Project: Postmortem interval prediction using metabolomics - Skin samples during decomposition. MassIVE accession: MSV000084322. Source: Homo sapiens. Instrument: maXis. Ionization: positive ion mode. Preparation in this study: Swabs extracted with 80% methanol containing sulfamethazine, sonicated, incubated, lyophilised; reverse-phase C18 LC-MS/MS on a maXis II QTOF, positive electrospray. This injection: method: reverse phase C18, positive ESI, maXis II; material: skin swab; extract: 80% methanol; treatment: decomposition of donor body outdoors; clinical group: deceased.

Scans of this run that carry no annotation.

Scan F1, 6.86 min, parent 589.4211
LOW [≤ 5 %]	587.378, 265.044, 214.132, 281.197, 377.284, 97.018, 333.192, 439.352, 167.108, 455.323, 259.091, 313.286, 429.353, 447.359, 195.122, 251.158, 335.146, 171.093, 175.068, 552.424, 243.193, 163.069, 428.329, 499.359, 411.340, 436.376, 261.109, 307.203, 413.125, 572.394, 273.264, 277.098
MID [5–30 %]	409.339, 587.429, 337.095
HIGH [> 30 %]	589.429

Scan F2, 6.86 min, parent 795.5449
LOW [≤ 5 %]	793.478, 793.556, 395.665, 779.482, 139.147, 199.142, 483.276, 184.059, 347.292, 91.056, 316.960, 280.243, 321.111, 335.164, 443.225, 441.225, 415.369, 549.070, 607.336, 133.084, 227.133, 423.361, 299.089, 161.099, 189.113, 453.170, 466.254, 478.332, 143.101, 791.601, 337.096, 464.206, 369.259, 465.248
MID [5–30 %]	792.587
HIGH [> 30 %]	795.537

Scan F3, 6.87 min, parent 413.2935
LOW [≤ 5 %]	355.279, 92.065, 171.105, 169.095, 313.189, 233.197, 179.179, 216.189, 393.359, 270.185, 157.097, 241.166, 295.237, 205.193, 411.247, 142.076, 121.060, 201.162, 279.233, 379.320, 395.329, 231.138, 191.170, 394.291, 219.196, 335.265, 389.212, 97.039, 397.341, 231.089, 133.034, 395.226, 319.241
MID [5–30 %]	395.366, 169.053
HIGH [> 30 %]	413.293

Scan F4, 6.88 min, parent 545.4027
LOW [≤ 5 %]	543.325, 483.351, 375.166, 338.099, 543.277, 189.104, 179.115, 284.047, 111.117, 227.087, 253.146, 424.320, 325.303, 527.408, 309.188, 510.427, 239.141, 495.300, 524.360, 211.096, 467.325, 185.058, 488.180, 202.058, 303.179, 173.007, 484.334, 261.184, 537.269, 327.192, 291.180, 369.276, 510.376
MID [5–30 %]	337.101, 543.393
HIGH [> 30 %]	545.399

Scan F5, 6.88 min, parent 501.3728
LOW [≤ 5 %]	499.311, 499.342, 117.091, 377.102, 499.380, 231.077, 158.125, 431.256, 176.117, 353.279, 316.236, 183.168, 161.129, 201.081, 330.219, 169.046, 327.192, 339.225, 413.204, 96.091, 463.359, 499.204, 293.155, 319.195, 245.128, 287.157, 369.256, 499.126, 466.395, 498.518, 365.188, 418.290, 251.075, 313.100, 314.056
HIGH [> 30 %]	501.370

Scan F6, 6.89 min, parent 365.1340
LOW [≤ 5 %]	363.194, 348.321, 248.203, 363.265, 335.935, 343.055
MID [5–30 %]	347.311, 243.087, 363.307, 151.083, 263.202, 259.189
HIGH [> 30 %]	365.130

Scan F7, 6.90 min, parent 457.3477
LOW [≤ 5 %]	173.099, 133.090, 438.318, 395.328, 247.173, 230.161, 89.060, 163.151, 215.141, 438.358, 255.151, 437.288, 139.076, 234.106, 190.172, 455.238, 259.163, 281.251, 440.355, 420.347, 197.117, 231.187, 225.062, 352.260, 247.143, 315.898, 119.094, 179.143, 188.142
MID [5–30 %]	207.170, 229.156, 437.333, 233.149, 189.158
HIGH [> 30 %]	457.347, 455.346

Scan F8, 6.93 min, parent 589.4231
LOW [≤ 5 %]	397.332, 409.336, 587.387, 337.102, 442.286, 244.153, 346.204, 109.105, 126.039, 587.356, 233.066, 587.447, 430.337, 383.317, 221.106, 283.212, 586.450, 375.180, 413.378, 537.390, 106.999, 163.132, 382.308, 424.310, 177.094, 251.080, 265.215, 211.165, 586.388, 445.238, 569.434, 207.055, 319.232, 349.144, 277.231
HIGH [> 30 %]	589.420

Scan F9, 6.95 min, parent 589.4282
LOW [≤ 5 %]	587.404, 267.155, 409.335, 203.105, 125.072, 243.199, 543.396, 286.173, 382.259, 569.269, 111.050, 214.132, 587.324, 157.098, 337.087, 316.250, 586.406, 423.054, 178.109, 369.224, 409.305, 311.301, 337.104, 412.367, 147.027, 251.172, 531.357, 531.386, 415.363, 376.209, 133.066, 265.209, 475.250, 245.068, 325.236
HIGH [> 30 %]	589.427

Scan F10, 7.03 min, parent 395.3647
MID [5–30 %]	145.101, 159.113, 196.120, 109.105, 193.169, 251.181, 157.101, 201.159, 211.105, 107.082, 247.227, 185.136, 241.204, 173.125, 95.090, 303.164, 263.180, 393.282, 97.105, 378.017, 378.204, 341.307, 113.091, 375.743, 237.162, 155.049, 175.149, 158.115, 137.103, 177.102, 177.159, 193.198
HIGH [> 30 %]	377.324, 395.362, 195.126, 378.323

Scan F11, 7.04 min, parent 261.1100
HIGH [> 30 %]	133.114

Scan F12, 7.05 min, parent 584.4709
MID [5–30 %]	567.436, 371.211, 327.195, 329.289, 287.153, 291.151, 111.122, 409.342, 239.147, 337.096, 98.106, 221.137, 404.260, 281.208, 401.317, 127.141, 209.112, 258.136, 215.181, 366.120, 267.146, 412.227, 254.145, 277.175, 377.237, 428.345, 451.219, 567.343, 131.085, 371.156, 581.432, 165.118, 397.280, 479.369, 568.445
HIGH [> 30 %]	584.473

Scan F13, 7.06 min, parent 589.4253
LOW [≤ 5 %]	409.301, 410.348, 411.340, 411.363, 570.400, 309.216, 344.173, 199.111, 396.374, 427.349, 563.340, 245.145, 462.335, 493.311, 586.469, 175.071, 587.733, 265.089, 303.191, 429.275, 149.102, 586.282, 177.167, 291.228, 518.408, 295.162, 555.342, 241.189, 178.156, 187.138, 279.110, 365.139, 431.375, 570.333
MID [5–30 %]	409.342
HIGH [> 30 %]	589.425

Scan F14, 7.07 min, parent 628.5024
HIGH [> 30 %]	89.065, 337.090, 177.109, 311.293, 275.191, 611.499, 409.107, 293.212, 338.093, 383.251, 334.076, 261.110, 243.211, 133.076, 327.180, 97.063, 626.400, 87.047, 589.415, 261.079, 443.346, 453.268, 612.470, 115.059, 265.166, 305.157, 443.182, 195.066, 197.228, 339.274, 443.284, 248.120, 255.180, 256.251, 399.317, 611.360

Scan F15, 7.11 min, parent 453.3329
MID [5–30 %]	435.362, 436.357, 229.154, 433.323, 415.314, 435.288, 239.147, 292.206, 417.349, 438.341, 177.116, 167.063, 178.120, 233.150, 99.121, 369.314, 433.289, 437.316, 133.082, 451.355, 195.140, 299.198, 383.318, 224.153, 97.105, 219.123, 107.086, 211.116, 279.191, 119.082, 125.131, 205.166, 289.150, 185.136
HIGH [> 30 %]	451.263, 453.335

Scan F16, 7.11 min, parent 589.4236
MID [5–30 %]	337.109, 411.355, 293.190, 227.187, 227.117, 285.186, 409.316, 412.392, 440.247, 573.437, 135.116, 99.117, 214.151, 349.190, 261.119, 430.223, 273.238, 552.487, 243.177, 293.165, 313.293, 393.266, 215.083, 388.317, 295.182, 399.225, 430.321, 243.145, 271.207, 233.059, 338.106, 464.254, 231.104, 427.235, 430.358
HIGH [> 30 %]	589.432

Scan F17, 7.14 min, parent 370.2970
MID [5–30 %]	259.128
HIGH [> 30 %]	368.186, 165.119, 350.335, 221.086, 350.230, 368.155, 189.092, 333.208, 356.053, 200.127, 233.071, 231.166, 368.348, 217.205, 333.096, 125.073, 368.660, 325.269, 353.280, 109.106, 367.873, 351.304

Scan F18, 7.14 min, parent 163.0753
HIGH [> 30 %]	163.072, 105.034

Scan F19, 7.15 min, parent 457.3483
LOW [≤ 5 %]	439.331, 437.319, 455.299, 245.131, 438.349, 269.221, 123.121, 167.106, 409.303, 395.336, 197.131, 243.213, 109.099, 231.174, 410.359, 219.219, 95.091, 205.041, 269.205, 231.212, 255.204, 299.201, 313.221, 411.338, 409.359, 171.149, 171.116, 165.124, 128.070, 181.111
MID [5–30 %]	325.286, 455.347, 245.227, 246.231, 326.290
HIGH [> 30 %]	457.347

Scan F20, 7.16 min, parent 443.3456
MID [5–30 %]	441.321, 173.127, 407.340, 93.073, 179.109, 125.098, 425.339, 240.168, 106.050, 170.107, 121.066, 427.370, 429.361, 155.104, 235.121, 301.224, 381.128, 217.193, 153.146, 408.363, 379.354, 145.105, 183.110, 225.074, 323.259, 441.204, 424.332, 257.187, 313.248, 238.134, 259.148, 325.173, 356.189, 409.324, 267.175
HIGH [> 30 %]	443.346

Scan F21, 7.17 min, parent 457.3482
LOW [≤ 5 %]	438.292, 207.172, 271.150, 211.145, 381.325, 257.236, 439.300, 151.115, 193.169, 379.307, 140.109, 259.122, 259.167, 367.299, 183.038, 264.787, 233.233, 325.097, 189.105, 343.275, 326.277, 199.134, 277.250, 286.117
MID [5–30 %]	455.339, 325.285, 271.194, 123.085, 327.143, 269.273, 279.239, 250.197, 110.106, 165.126, 133.100
HIGH [> 30 %]	457.349

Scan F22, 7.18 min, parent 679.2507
MID [5–30 %]	366.134, 338.105, 677.459, 367.141
HIGH [> 30 %]	365.133, 337.104

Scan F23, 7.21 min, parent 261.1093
LOW [≤ 5 %]	95.087
HIGH [> 30 %]	261.107

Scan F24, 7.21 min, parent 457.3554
HIGH [> 30 %]	455.308, 455.342, 179.178, 439.313, 190.126, 271.139, 421.331, 283.202, 137.129, 278.149, 109.094, 203.135, 189.129, 211.137, 410.359, 133.091, 439.361, 215.101, 284.205, 175.150, 229.160, 171.111, 223.159, 408.269, 167.102, 409.366, 224.176, 437.330, 215.178, 440.280, 143.091, 411.321, 125.097, 271.038, 440.363, 409.304

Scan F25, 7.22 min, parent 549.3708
LOW [≤ 5 %]	245.083, 546.404, 273.117, 429.225, 377.310, 321.131, 441.318, 349.274, 453.181, 244.984, 125.090, 89.017, 508.324, 263.080, 277.089, 321.197, 367.288, 547.293, 149.047, 181.083, 325.176, 307.261, 465.322, 492.294
MID [5–30 %]	547.379, 338.104, 237.114, 233.070, 211.131, 381.188, 243.094, 365.109, 546.372, 199.085
HIGH [> 30 %]	549.376, 337.104

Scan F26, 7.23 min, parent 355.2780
LOW [≤ 5 %]	247.233, 233.217
MID [5–30 %]	331.304, 332.280, 105.034, 313.295, 117.077, 207.093, 131.082, 85.090, 332.319, 325.286, 336.283, 333.319, 353.290, 149.106, 194.119, 303.259, 331.176, 333.235, 312.820
HIGH [> 30 %]	355.277

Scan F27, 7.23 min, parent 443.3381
MID [5–30 %]	441.309, 95.087, 237.153, 189.134, 207.087, 93.072, 133.048, 297.255, 165.069, 425.296, 441.351, 203.179, 233.076, 117.052, 190.143, 265.221, 127.100, 427.321, 147.103, 187.116, 187.148, 189.085, 233.185, 243.105, 205.154, 397.333, 340.265, 307.261, 409.379, 381.208, 175.139, 271.174, 315.041, 315.083, 177.168
HIGH [> 30 %]	443.334

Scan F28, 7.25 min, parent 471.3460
MID [5–30 %]	352.297, 121.102, 235.121
HIGH [> 30 %]	411.307, 261.103, 223.169, 453.308, 259.204, 95.084, 147.075, 469.346, 297.241, 139.119, 452.336, 185.138, 281.261, 247.164, 339.256, 469.459, 264.224, 205.133, 143.074, 227.129, 274.164, 197.043, 215.176, 271.214, 297.187, 350.305, 406.271, 435.331, 173.126, 339.151, 369.306, 437.343, 454.362

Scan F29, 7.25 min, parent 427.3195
MID [5–30 %]	425.322, 123.114, 411.309, 88.110, 169.105, 173.140, 157.106, 385.356, 311.239, 340.245, 229.112, 339.271, 187.123, 233.209, 259.096, 365.120, 235.177, 383.350, 425.150, 187.102, 155.075, 299.263, 341.278, 248.233, 273.223
HIGH [> 30 %]	411.353, 412.367, 340.284, 409.290, 175.152, 283.205, 163.114, 174.117, 337.275, 191.175, 381.313

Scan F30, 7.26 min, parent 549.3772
LOW [≤ 5 %]	338.078, 93.073, 373.230, 529.131, 546.308, 338.102, 493.382, 394.671, 277.112, 512.252, 185.092, 493.161, 446.373, 107.077, 423.109, 547.303, 337.064, 514.320, 195.096, 337.152, 337.007, 343.325, 547.434, 334.945, 535.276, 336.985, 381.185, 269.142, 287.125, 374.141
MID [5–30 %]	233.080, 547.350, 421.219, 546.432
HIGH [> 30 %]	549.371, 337.108

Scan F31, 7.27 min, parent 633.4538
LOW [≤ 5 %]	297.230, 165.095, 303.192, 309.248, 448.270, 95.088, 340.948, 384.308, 213.119, 323.244, 466.398, 217.102, 297.250, 631.358, 398.239, 630.450, 137.126, 472.295, 507.301, 615.326, 259.091, 442.285, 318.248, 305.110, 338.032, 149.111, 279.093, 282.857, 307.182, 325.120, 337.067
MID [5–30 %]	631.424, 337.098, 293.197, 338.097
HIGH [> 30 %]	633.455

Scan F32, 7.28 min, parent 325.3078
MID [5–30 %]	127.144, 224.208, 246.082, 241.213, 266.210, 305.271, 111.082, 201.094, 250.160, 163.158, 209.196
HIGH [> 30 %]	307.295, 167.140, 323.255, 183.138, 146.061, 125.057, 222.151, 180.008, 195.115, 135.114, 265.255, 129.094, 154.170, 101.066, 135.081, 149.128, 179.163, 255.233, 308.303, 163.102, 283.249, 113.138, 309.285, 149.095, 307.252

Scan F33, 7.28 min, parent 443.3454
MID [5–30 %]	390.197, 173.072, 285.193, 423.365, 105.069, 199.143, 213.168, 425.317, 243.156
HIGH [> 30 %]	427.307, 427.361, 441.319, 409.340, 399.341, 239.160, 424.255, 161.126, 233.050, 225.118, 261.172, 333.130, 391.331, 191.182, 181.097, 269.148, 258.189, 410.372, 175.158, 220.148, 247.244, 428.345, 120.084, 253.187, 177.150, 192.150, 257.151

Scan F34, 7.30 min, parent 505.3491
LOW [≤ 5 %]	469.374, 251.230, 101.058, 209.108, 502.273, 186.098, 163.109, 209.093, 337.171, 471.279, 489.321, 225.116, 267.160, 267.200, 202.166, 490.354, 358.311, 373.138, 279.237, 397.220, 265.137, 299.249, 85.031, 464.332, 223.088, 357.720, 463.286, 343.190, 503.249, 191.033, 445.102
MID [5–30 %]	503.353, 502.375, 469.270, 147.076
HIGH [> 30 %]	505.349

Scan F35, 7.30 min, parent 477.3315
MID [5–30 %]	265.148, 277.183, 372.191, 103.079, 456.333, 241.191, 317.219, 395.268, 442.276, 474.296, 331.153, 309.216, 443.330
HIGH [> 30 %]	475.336, 475.382, 163.079, 459.318, 441.325, 95.085, 301.239, 179.103, 159.097, 121.109, 425.329, 297.174, 427.274, 233.149, 133.094, 286.283, 215.139, 261.127, 153.074, 415.249, 231.161, 347.249, 321.212

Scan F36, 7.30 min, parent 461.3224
MID [5–30 %]	458.372, 443.345, 459.326, 427.354, 459.354, 441.348, 231.129, 459.298, 262.212, 422.355, 423.339, 199.110, 441.316, 441.375, 330.261, 343.307, 206.982, 289.204, 303.149, 436.199, 128.118, 291.277, 298.209, 233.075, 336.182, 395.319, 163.148, 245.157, 131.065, 158.113, 179.088, 232.207, 176.140, 201.086, 405.038
HIGH [> 30 %]	461.328

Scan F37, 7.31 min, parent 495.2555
MID [5–30 %]	329.305, 283.173, 493.290, 458.322, 480.396, 133.067, 199.145, 217.173, 257.152, 439.321, 101.048, 159.119, 179.098, 475.358, 177.108, 154.098, 213.010, 239.144, 435.356, 441.213, 411.233, 183.109, 133.093, 210.186, 476.367, 233.190, 377.261, 479.317, 337.085, 168.142, 173.129, 283.090, 373.332
HIGH [> 30 %]	495.255, 479.391, 493.340

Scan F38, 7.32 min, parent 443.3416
MID [5–30 %]	407.049, 233.095, 279.197, 381.305, 152.054, 289.173, 234.079, 269.157, 269.225, 319.190, 412.345, 423.256, 143.070, 137.082, 177.033, 425.269, 205.202, 226.830, 243.127, 406.196, 327.158, 344.173, 409.316, 86.102, 149.061, 311.241, 231.057, 314.219, 119.084, 242.174, 234.191, 241.158
HIGH [> 30 %]	427.328, 441.320, 425.337, 111.032

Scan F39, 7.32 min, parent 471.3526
MID [5–30 %]	281.245, 281.230, 260.214, 125.088, 161.101, 214.142, 411.326, 189.115, 261.108, 109.100, 189.059, 129.089, 314.277, 269.052, 313.283, 438.399, 95.081, 186.035, 187.061, 369.125, 296.111, 171.097, 301.118, 324.247, 455.354, 431.220, 453.164, 193.145, 196.082, 263.236, 343.096, 211.148, 203.010
HIGH [> 30 %]	471.352, 469.317, 299.259

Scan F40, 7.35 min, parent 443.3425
MID [5–30 %]	427.321, 441.251, 426.356, 427.343, 428.331, 425.334, 327.179, 427.289, 149.101, 271.169, 199.150, 427.216, 182.110, 441.333, 381.320, 207.056, 176.114, 262.114, 289.197, 421.351, 173.083, 191.104, 271.204, 296.227, 407.313, 175.114, 220.169, 426.276, 93.060, 233.019, 231.126, 301.170, 383.317, 97.101, 263.223
HIGH [> 30 %]	443.338
